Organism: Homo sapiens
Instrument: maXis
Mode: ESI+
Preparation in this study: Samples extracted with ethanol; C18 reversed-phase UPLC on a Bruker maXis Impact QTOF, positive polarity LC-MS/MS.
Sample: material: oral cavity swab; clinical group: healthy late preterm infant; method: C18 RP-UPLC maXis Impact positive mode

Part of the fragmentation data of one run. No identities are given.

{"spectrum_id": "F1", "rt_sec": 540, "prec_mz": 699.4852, "masses": [99.081, 117.092, 157.103, 157.125, 175.136, 184.075, 186.126, 233.176, 255.159, 311.298, 331.210, 339.294, 340.295, 389.255, 447.292, 505.340, 506.344, 563.379, 621.419, 679.461, 697.473, 699.485], "heights": [2, 5, 1, 1, 3, 18, 2, 2, 1, 1, 1, 4, 1, 4, 1, 2, 2, 2, 1, 1, 2, 100]}

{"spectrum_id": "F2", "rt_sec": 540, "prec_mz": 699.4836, "masses": [87.045, 99.081, 117.091, 157.106, 157.122, 175.134, 184.074, 186.126, 233.178, 255.161, 313.204, 331.212, 339.294, 389.253, 447.296, 505.339, 563.379, 621.421, 679.467, 697.479, 697.967, 699.484], "heights": [1, 1, 3, 2, 1, 3, 10, 1, 2, 1, 2, 2, 3, 3, 4, 3, 2, 2, 2, 2, 1, 100]}

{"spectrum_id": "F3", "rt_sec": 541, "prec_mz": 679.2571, "masses": [117.091, 175.135, 337.108, 338.112, 365.140, 366.144], "heights": [5, 5, 51, 9, 100, 19]}

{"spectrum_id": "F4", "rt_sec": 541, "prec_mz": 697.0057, "masses": [81.032, 87.047, 99.083, 117.092, 157.106, 175.134, 186.126, 233.178, 313.198, 331.211, 389.255, 447.295, 505.338, 506.347, 563.381, 564.389, 621.423, 622.411, 679.470, 693.464, 694.467, 695.467], "heights": [19, 17, 23, 100, 58, 70, 48, 47, 29, 35, 73, 83, 93, 26, 50, 18, 52, 22, 58, 54, 53, 40]}

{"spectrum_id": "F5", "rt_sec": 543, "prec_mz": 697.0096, "masses": [117.092, 175.133, 186.129, 215.147, 233.176, 313.202, 331.210, 339.292, 371.244, 387.248, 389.255, 447.297, 448.306, 487.326, 505.343, 506.353, 563.378, 621.421, 679.464, 693.463, 694.465, 695.470], "heights": [77, 56, 26, 18, 28, 25, 19, 16, 24, 14, 60, 78, 25, 13, 61, 20, 39, 28, 23, 100, 88, 46]}

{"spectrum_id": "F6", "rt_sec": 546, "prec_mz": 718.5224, "masses": [117.091, 157.104, 175.135, 184.075, 380.249, 389.254, 409.271, 438.294, 438.800, 447.301, 467.315, 496.336, 505.344, 525.357, 563.382, 575.507, 577.527, 578.529, 621.422, 679.459, 715.539, 716.541], "heights": [7, 7, 10, 100, 10, 10, 19, 16, 8, 14, 15, 7, 10, 8, 12, 7, 25, 13, 8, 8, 8, 6]}

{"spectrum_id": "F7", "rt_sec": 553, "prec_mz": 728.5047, "masses": [117.090, 157.123, 175.135, 184.075, 186.127, 233.175, 313.202, 331.212, 362.279, 389.254, 447.294, 505.338, 563.384, 621.424, 679.470, 724.974, 725.502, 725.839, 726.174, 726.507, 726.843, 728.505], "heights": [3, 2, 3, 9, 2, 2, 2, 2, 2, 3, 4, 4, 2, 3, 2, 2, 19, 25, 20, 7, 3, 100]}

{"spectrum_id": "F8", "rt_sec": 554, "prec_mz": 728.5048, "masses": [115.076, 117.092, 157.104, 175.135, 184.075, 186.127, 331.212, 389.254, 447.297, 448.297, 505.341, 563.380, 564.390, 621.422, 679.468, 724.978, 725.505, 725.838, 726.174, 726.509, 726.847, 728.505], "heights": [1, 4, 1, 3, 8, 2, 2, 4, 4, 1, 4, 4, 1, 3, 2, 1, 18, 19, 15, 8, 3, 100]}

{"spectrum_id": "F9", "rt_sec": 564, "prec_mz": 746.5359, "masses": [99.081, 115.075, 117.091, 157.107, 157.123, 175.135, 184.075, 185.079, 186.126, 233.176, 313.204, 389.256, 447.295, 505.338, 563.380, 564.382, 603.539, 604.545, 605.558, 621.419, 679.464, 737.507], "heights": [5, 4, 17, 5, 4, 15, 100, 4, 6, 7, 4, 13, 16, 12, 11, 5, 24, 12, 9, 12, 8, 4]}

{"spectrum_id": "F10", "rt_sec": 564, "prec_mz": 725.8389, "masses": [117.091, 175.134, 186.125, 339.293, 361.280, 371.244, 380.251, 389.254, 409.272, 409.773, 438.293, 447.298, 467.313, 496.337, 496.838, 505.338, 525.355, 563.378, 621.423, 679.464, 723.398, 725.838], "heights": [6, 3, 3, 8, 7, 4, 4, 5, 6, 5, 7, 8, 6, 5, 4, 5, 7, 5, 4, 7, 6, 100]}

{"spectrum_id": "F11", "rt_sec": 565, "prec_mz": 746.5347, "masses": [99.080, 115.076, 117.092, 157.123, 175.135, 184.075, 185.076, 186.126, 233.178, 313.205, 331.210, 389.255, 447.295, 448.300, 505.337, 563.382, 603.541, 604.543, 605.552, 621.424, 679.459, 737.508], "heights": [9, 13, 34, 18, 25, 100, 7, 9, 18, 8, 11, 29, 30, 8, 30, 30, 25, 12, 10, 25, 15, 15]}

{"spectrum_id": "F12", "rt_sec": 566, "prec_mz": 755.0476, "masses": [115.075, 117.092, 157.106, 157.122, 175.136, 184.074, 186.127, 215.148, 233.178, 313.199, 331.210, 361.277, 362.282, 389.256, 447.296, 505.338, 506.345, 563.379, 564.382, 621.424, 679.465, 737.508], "heights": [8, 35, 19, 10, 32, 100, 21, 9, 15, 13, 13, 39, 9, 29, 31, 37, 11, 22, 8, 26, 19, 13]}

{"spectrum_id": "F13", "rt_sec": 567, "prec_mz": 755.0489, "masses": [99.081, 115.076, 117.092, 157.104, 157.124, 175.135, 184.075, 186.125, 233.175, 313.200, 331.212, 361.276, 389.254, 390.259, 447.296, 505.339, 506.346, 563.379, 621.424, 622.425, 679.462, 737.508], "heights": [15, 17, 49, 17, 11, 38, 100, 24, 15, 12, 11, 44, 37, 10, 38, 38, 10, 28, 32, 11, 25, 23]}

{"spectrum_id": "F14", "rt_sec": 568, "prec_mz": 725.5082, "masses": [117.092, 175.135, 186.126, 339.294, 351.229, 361.274, 380.250, 389.256, 409.270, 438.292, 447.298, 467.314, 467.814, 496.333, 505.342, 525.359, 554.383, 563.385, 621.419, 679.472, 681.482, 725.506], "heights": [8, 4, 6, 9, 4, 7, 6, 5, 9, 8, 8, 8, 4, 9, 7, 6, 4, 5, 5, 4, 4, 100]}

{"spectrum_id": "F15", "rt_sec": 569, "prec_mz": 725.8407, "masses": [117.091, 157.124, 175.135, 186.125, 339.293, 361.276, 380.251, 409.273, 438.292, 438.796, 447.299, 467.312, 467.814, 496.333, 505.336, 525.357, 563.378, 583.394, 621.426, 679.470, 681.490, 725.839], "heights": [6, 4, 4, 4, 10, 5, 4, 6, 6, 3, 6, 6, 3, 5, 3, 5, 3, 3, 5, 5, 3, 100]}

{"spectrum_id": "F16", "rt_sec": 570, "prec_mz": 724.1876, "masses": [99.081, 117.093, 175.134, 339.294, 351.227, 361.275, 380.249, 389.254, 409.272, 438.294, 447.298, 467.310, 496.336, 505.338, 525.354, 554.378, 563.379, 621.420, 679.469, 720.497, 720.987, 721.491], "heights": [43, 65, 69, 60, 40, 64, 48, 49, 85, 96, 55, 90, 47, 51, 47, 47, 53, 46, 79, 69, 100, 79]}

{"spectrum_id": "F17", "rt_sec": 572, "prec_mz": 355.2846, "masses": [354.380, 354.413, 355.283, 355.418], "heights": [6, 21, 100, 9]}

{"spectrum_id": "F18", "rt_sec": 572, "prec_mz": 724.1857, "masses": [117.091, 186.127, 313.202, 331.211, 339.292, 361.275, 380.252, 389.251, 409.271, 409.773, 438.291, 438.792, 447.295, 467.310, 496.337, 496.837, 505.341, 563.382, 621.424, 679.469, 681.482, 721.498], "heights": [59, 46, 40, 42, 100, 47, 57, 65, 58, 45, 53, 40, 87, 92, 50, 40, 73, 61, 76, 69, 40, 60]}

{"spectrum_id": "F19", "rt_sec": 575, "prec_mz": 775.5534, "masses": [81.032, 115.076, 117.092, 157.105, 157.122, 175.134, 184.075, 185.081, 186.126, 215.148, 233.176, 331.213, 389.254, 447.298, 448.303, 505.338, 506.340, 563.379, 621.422, 679.464, 737.507, 772.594], "heights": [7, 12, 38, 10, 8, 22, 100, 6, 10, 7, 11, 11, 20, 29, 8, 20, 8, 15, 17, 17, 10, 10]}

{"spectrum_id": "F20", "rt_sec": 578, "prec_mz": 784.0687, "masses": [99.081, 115.077, 117.092, 157.104, 175.134, 184.075, 185.080, 186.124, 233.177, 244.166, 313.200, 331.213, 389.253, 447.295, 448.302, 505.339, 506.339, 563.380, 621.420, 622.428, 679.465, 737.507], "heights": [4, 4, 15, 7, 11, 100, 4, 7, 5, 3, 4, 4, 11, 11, 3, 11, 4, 11, 10, 3, 7, 6]}

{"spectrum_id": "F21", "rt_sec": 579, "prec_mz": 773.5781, "masses": [99.080, 115.076, 117.091, 157.122, 175.134, 184.074, 186.126, 233.177, 313.201, 331.213, 387.238, 389.252, 445.280, 447.294, 448.302, 505.338, 563.379, 619.406, 621.423, 622.425, 679.465, 737.508], "heights": [15, 36, 72, 25, 63, 100, 26, 33, 18, 15, 15, 69, 14, 77, 20, 52, 53, 14, 54, 15, 41, 33]}

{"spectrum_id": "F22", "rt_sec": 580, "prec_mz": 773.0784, "masses": [99.081, 115.076, 117.092, 157.106, 157.122, 175.134, 184.075, 186.125, 233.177, 313.200, 331.211, 387.237, 389.256, 447.295, 448.299, 505.337, 506.341, 563.380, 621.421, 679.461, 737.505, 771.520], "heights": [20, 36, 63, 16, 21, 49, 100, 21, 35, 21, 21, 20, 52, 63, 17, 56, 17, 58, 42, 34, 31, 25]}

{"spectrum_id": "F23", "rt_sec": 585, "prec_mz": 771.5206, "masses": [99.079, 115.074, 117.092, 157.121, 175.135, 184.075, 185.074, 185.115, 200.124, 203.131, 229.145, 337.103, 389.252, 447.297, 505.338, 563.380, 621.423, 629.554, 679.466, 737.506, 769.201, 771.523], "heights": [6, 6, 5, 5, 5, 65, 5, 3, 3, 4, 4, 3, 6, 4, 5, 5, 4, 5, 3, 4, 3, 100]}

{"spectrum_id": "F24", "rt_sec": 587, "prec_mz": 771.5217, "masses": [87.043, 115.076, 117.093, 156.095, 175.134, 184.074, 185.079, 195.011, 200.124, 233.179, 387.238, 389.256, 417.244, 447.295, 475.294, 505.339, 534.333, 563.379, 629.547, 749.018, 769.523, 771.523], "heights": [5, 3, 6, 4, 4, 72, 3, 3, 4, 5, 3, 3, 3, 6, 5, 4, 3, 4, 5, 3, 4, 100]}

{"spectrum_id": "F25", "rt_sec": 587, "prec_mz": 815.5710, "masses": [99.082, 117.091, 157.103, 157.125, 175.135, 184.075, 186.126, 233.174, 313.200, 331.214, 389.252, 447.294, 505.337, 506.342, 563.382, 621.429, 622.428, 679.467, 737.509, 795.545, 796.557, 815.567], "heights": [2, 5, 3, 2, 4, 4, 4, 3, 2, 2, 3, 4, 5, 1, 5, 4, 2, 3, 2, 2, 2, 100]}

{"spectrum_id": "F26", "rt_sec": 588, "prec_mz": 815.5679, "masses": [81.032, 115.078, 117.091, 157.105, 157.123, 175.134, 184.074, 186.126, 233.176, 244.167, 331.214, 389.254, 447.295, 505.337, 563.380, 621.422, 679.460, 737.509, 738.508, 795.546, 796.560, 815.568], "heights": [1, 1, 6, 3, 1, 3, 2, 3, 1, 1, 2, 5, 5, 5, 3, 5, 4, 3, 1, 2, 2, 100]}

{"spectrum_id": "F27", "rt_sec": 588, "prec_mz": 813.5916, "masses": [99.081, 115.076, 117.092, 157.104, 157.123, 175.134, 184.074, 186.127, 233.176, 273.187, 313.201, 331.211, 389.253, 447.296, 448.297, 505.338, 506.335, 563.379, 621.420, 679.464, 737.507, 795.549], "heights": [28, 25, 63, 36, 29, 70, 56, 57, 58, 25, 30, 25, 55, 100, 26, 68, 29, 70, 58, 52, 34, 35]}

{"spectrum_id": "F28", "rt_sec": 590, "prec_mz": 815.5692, "masses": [99.081, 117.092, 157.105, 157.122, 175.134, 186.126, 215.148, 233.176, 244.170, 331.212, 389.254, 447.296, 505.337, 563.384, 564.381, 621.422, 622.425, 679.463, 680.469, 737.506, 795.551, 815.567], "heights": [2, 4, 2, 2, 4, 4, 1, 2, 1, 1, 3, 5, 5, 5, 1, 5, 2, 4, 1, 3, 2, 100]}

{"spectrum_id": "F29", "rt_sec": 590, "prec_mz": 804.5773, "masses": [99.081, 115.076, 117.092, 157.105, 157.122, 175.134, 186.126, 233.177, 313.199, 331.209, 389.254, 447.296, 448.297, 505.338, 506.340, 563.379, 621.423, 679.465, 680.467, 737.507, 795.555, 802.901], "heights": [24, 38, 100, 44, 45, 74, 38, 50, 23, 22, 65, 76, 28, 74, 25, 57, 61, 55, 23, 46, 35, 30]}

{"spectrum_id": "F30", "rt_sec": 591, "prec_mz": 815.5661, "masses": [99.081, 117.091, 157.124, 175.134, 186.126, 215.147, 233.177, 244.168, 331.211, 389.254, 447.295, 505.337, 506.346, 563.379, 564.384, 621.422, 622.428, 679.464, 737.505, 738.512, 795.546, 815.567], "heights": [1, 4, 2, 3, 3, 1, 2, 1, 2, 3, 4, 4, 1, 4, 1, 4, 2, 4, 3, 1, 2, 100]}

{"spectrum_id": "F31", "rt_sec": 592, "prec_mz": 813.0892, "masses": [99.081, 117.092, 157.105, 157.123, 175.135, 186.125, 215.147, 233.176, 244.169, 313.201, 331.209, 389.254, 447.294, 505.336, 563.381, 564.383, 621.421, 622.430, 679.464, 680.465, 737.510, 795.550], "heights": [30, 100, 43, 44, 97, 59, 32, 55, 30, 30, 30, 86, 71, 86, 98, 27, 79, 32, 75, 32, 63, 41]}

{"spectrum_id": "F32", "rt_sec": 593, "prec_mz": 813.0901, "masses": [99.080, 115.076, 117.091, 157.124, 175.133, 184.075, 186.125, 215.151, 233.176, 244.169, 371.243, 389.252, 447.294, 505.338, 506.338, 563.383, 564.380, 621.426, 622.422, 679.461, 737.505, 795.551], "heights": [27, 25, 79, 36, 73, 31, 37, 22, 47, 23, 21, 65, 100, 84, 26, 87, 34, 58, 27, 68, 49, 33]}

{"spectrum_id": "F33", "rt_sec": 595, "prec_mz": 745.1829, "masses": [117.091, 184.075, 186.125, 233.178, 351.230, 380.252, 389.251, 409.266, 438.288, 447.301, 467.313, 467.817, 496.338, 505.338, 525.355, 525.858, 554.378, 605.556, 621.419, 679.454, 737.501, 745.187], "heights": [6, 17, 5, 4, 5, 6, 5, 8, 7, 6, 7, 5, 5, 6, 4, 3, 5, 5, 5, 5, 4, 100]}

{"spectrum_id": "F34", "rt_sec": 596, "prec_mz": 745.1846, "masses": [117.091, 175.134, 184.075, 371.241, 380.247, 389.256, 409.273, 438.288, 438.794, 447.294, 467.313, 467.814, 496.330, 505.338, 563.380, 583.398, 605.553, 621.422, 679.469, 737.508, 738.519, 745.184], "heights": [7, 7, 18, 5, 6, 8, 8, 8, 8, 6, 12, 6, 11, 7, 8, 8, 7, 6, 5, 7, 5, 100]}

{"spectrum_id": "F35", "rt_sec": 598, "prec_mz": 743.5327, "masses": [117.092, 157.124, 175.135, 184.074, 186.124, 262.255, 389.251, 409.273, 438.291, 438.792, 447.295, 467.311, 467.813, 496.329, 496.829, 505.337, 525.859, 554.373, 563.384, 621.425, 737.510, 738.506], "heights": [63, 43, 58, 87, 47, 95, 61, 73, 100, 46, 75, 85, 71, 65, 43, 55, 47, 40, 60, 81, 52, 54]}

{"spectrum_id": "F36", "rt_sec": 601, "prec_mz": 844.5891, "masses": [81.030, 99.080, 117.091, 157.106, 157.120, 175.134, 186.127, 233.176, 389.253, 447.296, 448.299, 505.336, 506.342, 563.378, 564.388, 621.423, 622.433, 679.464, 737.509, 795.551, 796.557, 844.588], "heights": [2, 2, 4, 3, 2, 5, 4, 2, 5, 5, 1, 5, 2, 5, 2, 6, 2, 4, 3, 3, 2, 100]}

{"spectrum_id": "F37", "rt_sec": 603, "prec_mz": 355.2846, "masses": [353.267, 355.285], "heights": [6, 100]}

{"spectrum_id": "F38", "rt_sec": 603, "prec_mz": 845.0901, "masses": [117.091, 157.105, 157.120, 175.133, 186.125, 215.147, 233.175, 244.168, 313.201, 331.210, 389.253, 447.294, 505.337, 563.381, 564.384, 621.421, 679.460, 680.468, 737.501, 795.546, 843.581, 845.089], "heights": [5, 3, 2, 5, 3, 2, 3, 2, 2, 2, 5, 5, 4, 4, 2, 4, 5, 2, 5, 2, 9, 100]}

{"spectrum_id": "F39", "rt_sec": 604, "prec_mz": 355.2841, "masses": [163.074, 353.274, 355.284], "heights": [4, 5, 100]}

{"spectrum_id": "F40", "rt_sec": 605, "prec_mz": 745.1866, "masses": [117.092, 175.134, 186.125, 380.249, 389.251, 409.269, 409.773, 438.293, 447.293, 467.311, 496.334, 496.834, 505.334, 525.352, 525.857, 554.372, 563.378, 621.423, 679.462, 680.462, 737.510, 745.182], "heights": [6, 5, 3, 7, 6, 5, 4, 8, 8, 9, 6, 4, 5, 5, 4, 5, 4, 5, 5, 3, 6, 100]}

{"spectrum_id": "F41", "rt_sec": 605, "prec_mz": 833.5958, "masses": [99.080, 115.075, 117.091, 157.107, 157.120, 175.135, 186.125, 233.177, 313.202, 389.254, 447.296, 505.336, 561.367, 563.378, 621.420, 622.430, 679.463, 680.461, 737.509, 795.546, 830.070, 830.560], "heights": [30, 52, 100, 27, 29, 98, 36, 40, 20, 63, 62, 60, 21, 55, 40, 19, 46, 21, 30, 24, 30, 23]}

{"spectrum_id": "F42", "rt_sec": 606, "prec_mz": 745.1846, "masses": [117.092, 175.135, 351.229, 380.250, 389.252, 409.270, 438.291, 438.793, 447.297, 467.309, 467.812, 496.333, 496.833, 505.335, 525.351, 554.374, 554.878, 563.380, 621.420, 679.463, 737.507, 745.186], "heights": [6, 5, 4, 4, 5, 9, 9, 5, 5, 9, 4, 8, 5, 7, 5, 3, 4, 5, 5, 7, 7, 100]}

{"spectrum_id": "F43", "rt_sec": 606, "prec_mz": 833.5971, "masses": [99.082, 115.076, 117.092, 157.123, 175.134, 186.126, 233.178, 389.253, 447.294, 503.320, 505.335, 563.381, 564.384, 619.404, 621.421, 679.466, 680.465, 737.509, 795.548, 830.063, 830.570, 831.076], "heights": [17, 34, 100, 28, 62, 27, 32, 49, 64, 17, 40, 54, 23, 21, 47, 36, 18, 44, 19, 53, 26, 21]}

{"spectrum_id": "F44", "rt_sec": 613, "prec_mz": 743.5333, "masses": [117.092, 157.124, 175.134, 186.125, 389.254, 409.267, 409.770, 438.290, 438.793, 447.297, 467.308, 467.811, 496.332, 496.836, 505.337, 525.351, 554.378, 563.381, 621.422, 679.466, 737.507, 738.508], "heights": [74, 52, 52, 49, 83, 83, 50, 85, 41, 79, 93, 51, 98, 41, 76, 55, 66, 53, 59, 76, 100, 41]}

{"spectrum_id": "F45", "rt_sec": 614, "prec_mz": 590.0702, "masses": [154.057, 174.072, 175.135, 203.092, 204.091, 209.030, 232.115, 247.052, 249.062, 261.138, 307.104, 365.151, 389.259, 409.272, 409.786, 447.298, 467.308, 505.343, 525.357, 539.275, 563.379, 590.069], "heights": [2, 9, 4, 6, 3, 3, 11, 3, 5, 3, 2, 3, 3, 3, 3, 3, 3, 4, 3, 3, 4, 100]}

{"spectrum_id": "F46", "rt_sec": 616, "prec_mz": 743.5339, "masses": [99.080, 117.092, 175.135, 186.126, 233.176, 313.197, 380.247, 389.249, 409.268, 438.290, 438.793, 447.294, 467.314, 467.813, 496.333, 505.336, 525.357, 525.854, 554.377, 621.420, 679.463, 737.504], "heights": [30, 61, 35, 50, 31, 29, 39, 56, 57, 100, 36, 59, 59, 44, 49, 43, 51, 33, 38, 39, 56, 61]}

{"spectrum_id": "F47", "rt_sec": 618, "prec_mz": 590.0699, "masses": [115.077, 117.090, 155.079, 174.072, 203.095, 209.033, 232.116, 233.114, 247.050, 249.064, 251.058, 261.135, 307.103, 365.144, 389.250, 423.189, 447.291, 481.231, 505.333, 563.378, 587.058, 590.070], "heights": [3, 3, 3, 8, 6, 3, 8, 3, 4, 7, 3, 3, 4, 3, 4, 3, 6, 3, 7, 5, 2, 100]}

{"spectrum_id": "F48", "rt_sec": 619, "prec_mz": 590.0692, "masses": [117.091, 155.083, 174.074, 175.073, 203.092, 204.091, 209.032, 232.117, 233.178, 247.047, 249.064, 261.138, 262.135, 307.107, 389.253, 423.194, 447.293, 467.319, 481.230, 505.334, 563.375, 590.070], "heights": [4, 5, 7, 3, 6, 5, 4, 6, 3, 4, 7, 5, 3, 4, 5, 3, 7, 3, 3, 6, 6, 100]}

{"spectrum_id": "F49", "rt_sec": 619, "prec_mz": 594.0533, "masses": [117.092, 174.075, 203.096, 209.034, 232.112, 247.048, 249.065, 261.141, 289.097, 305.091, 307.109, 365.150, 389.253, 423.193, 447.290, 481.234, 505.338, 563.374, 590.405, 590.740, 591.071, 591.408], "heights": [10, 33, 15, 10, 10, 14, 21, 10, 9, 8, 16, 11, 10, 13, 8, 11, 14, 9, 43, 100, 52, 22]}

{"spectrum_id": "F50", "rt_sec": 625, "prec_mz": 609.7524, "masses": [115.075, 117.091, 155.080, 157.102, 174.075, 175.136, 183.082, 203.090, 204.094, 232.111, 233.116, 249.061, 261.136, 380.247, 389.256, 438.290, 447.296, 467.319, 505.334, 563.380, 564.376, 609.752], "heights": [3, 4, 5, 3, 6, 4, 3, 4, 3, 6, 3, 4, 3, 3, 5, 3, 8, 4, 4, 8, 3, 100]}

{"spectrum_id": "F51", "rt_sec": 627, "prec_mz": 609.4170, "masses": [117.092, 155.079, 174.074, 203.095, 204.091, 232.115, 233.114, 249.066, 261.139, 307.100, 313.200, 365.147, 380.246, 389.253, 409.269, 438.288, 447.296, 467.310, 481.235, 505.341, 563.376, 609.418], "heights": [3, 4, 8, 8, 3, 9, 3, 3, 5, 3, 3, 4, 3, 6, 3, 3, 5, 3, 3, 4, 5, 100]}

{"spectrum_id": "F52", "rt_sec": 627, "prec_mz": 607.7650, "masses": [99.081, 117.091, 155.080, 174.073, 175.073, 175.135, 203.096, 204.092, 232.114, 233.112, 249.063, 261.138, 313.198, 380.250, 389.254, 409.267, 438.293, 447.293, 467.312, 467.814, 505.333, 563.381], "heights": [37, 52, 35, 85, 39, 39, 100, 67, 63, 40, 31, 54, 29, 36, 79, 30, 33, 45, 43, 47, 59, 33]}

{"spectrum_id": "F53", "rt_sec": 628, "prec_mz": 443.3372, "masses": [179.068, 259.037, 315.098, 389.174, 440.516, 441.318, 443.336], "heights": [10, 7, 6, 8, 7, 5, 100]}

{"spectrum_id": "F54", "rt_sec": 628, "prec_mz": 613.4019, "masses": [174.073, 175.070, 203.094, 209.033, 232.117, 247.050, 249.064, 251.058, 307.104, 309.101, 365.149, 389.254, 423.191, 447.295, 481.232, 505.342, 563.381, 597.321, 609.752, 610.087, 610.420, 610.758], "heights": [13, 11, 15, 10, 11, 13, 15, 9, 10, 6, 10, 8, 12, 8, 7, 11, 12, 7, 52, 100, 56, 19]}

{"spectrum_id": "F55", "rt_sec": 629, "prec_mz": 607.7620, "masses": [115.076, 117.091, 155.079, 174.072, 175.070, 175.132, 203.094, 204.092, 232.114, 249.057, 261.135, 313.199, 351.228, 380.248, 389.252, 390.254, 409.267, 438.286, 447.293, 467.310, 505.338, 563.378], "heights": [41, 45, 52, 100, 35, 28, 72, 25, 65, 24, 51, 28, 27, 37, 60, 26, 33, 31, 66, 29, 44, 41]}

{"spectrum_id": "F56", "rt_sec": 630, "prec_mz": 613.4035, "masses": [174.074, 175.070, 203.093, 209.033, 211.028, 232.118, 247.050, 249.064, 305.091, 307.104, 365.148, 389.255, 423.191, 447.299, 481.236, 505.342, 563.381, 609.752, 610.086, 610.422, 610.754, 611.088], "heights": [25, 12, 12, 10, 7, 11, 12, 20, 6, 8, 10, 8, 7, 12, 9, 12, 11, 47, 100, 60, 17, 8]}

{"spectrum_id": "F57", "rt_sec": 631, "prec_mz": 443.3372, "masses": [179.071, 197.080, 259.035, 315.098, 333.113, 389.176, 440.510, 441.325, 443.337], "heights": [7, 3, 6, 5, 8, 10, 6, 7, 100]}

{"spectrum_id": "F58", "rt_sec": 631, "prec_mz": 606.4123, "masses": [115.076, 117.093, 155.082, 174.073, 175.134, 203.094, 232.115, 249.065, 261.135, 313.200, 351.220, 380.248, 389.254, 409.273, 438.290, 438.790, 447.297, 448.300, 467.314, 496.844, 505.338, 563.381], "heights": [43, 66, 36, 49, 42, 100, 80, 37, 43, 57, 30, 53, 95, 35, 50, 32, 90, 39, 58, 41, 71, 84]}

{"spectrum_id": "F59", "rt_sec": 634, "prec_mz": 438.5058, "masses": [437.241, 438.506], "heights": [5, 100]}

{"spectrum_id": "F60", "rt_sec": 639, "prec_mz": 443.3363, "masses": [179.067, 259.035, 315.095, 333.112, 389.175, 441.316, 443.336], "heights": [9, 8, 11, 11, 9, 4, 100]}

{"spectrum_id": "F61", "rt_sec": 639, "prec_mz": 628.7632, "masses": [99.080, 117.091, 155.080, 157.104, 174.073, 203.094, 232.116, 247.052, 249.065, 261.136, 331.215, 380.248, 389.250, 438.293, 447.295, 467.312, 481.230, 505.339, 563.378, 621.418, 622.430, 628.765], "heights": [3, 6, 6, 5, 5, 5, 7, 4, 3, 4, 4, 3, 5, 5, 9, 4, 4, 7, 8, 7, 3, 100]}

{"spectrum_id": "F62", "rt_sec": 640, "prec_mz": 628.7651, "masses": [115.074, 117.090, 155.078, 174.073, 175.072, 175.133, 203.093, 232.114, 249.065, 331.206, 371.243, 380.252, 389.254, 409.272, 438.295, 447.293, 467.312, 505.336, 525.354, 563.382, 621.420, 628.764], "heights": [3, 5, 4, 6, 4, 3, 9, 7, 4, 3, 3, 5, 9, 4, 5, 7, 5, 5, 3, 7, 8, 100]}

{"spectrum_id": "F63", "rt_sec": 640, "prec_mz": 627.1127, "masses": [117.091, 174.072, 175.134, 203.093, 232.116, 261.133, 313.201, 389.251, 409.268, 438.294, 447.295, 467.316, 467.810, 479.991, 496.335, 505.340, 542.012, 563.381, 621.424, 623.033, 624.039, 625.036], "heights": [7, 8, 7, 7, 8, 4, 5, 10, 7, 5, 14, 7, 6, 4, 5, 9, 10, 11, 12, 11, 100, 16]}
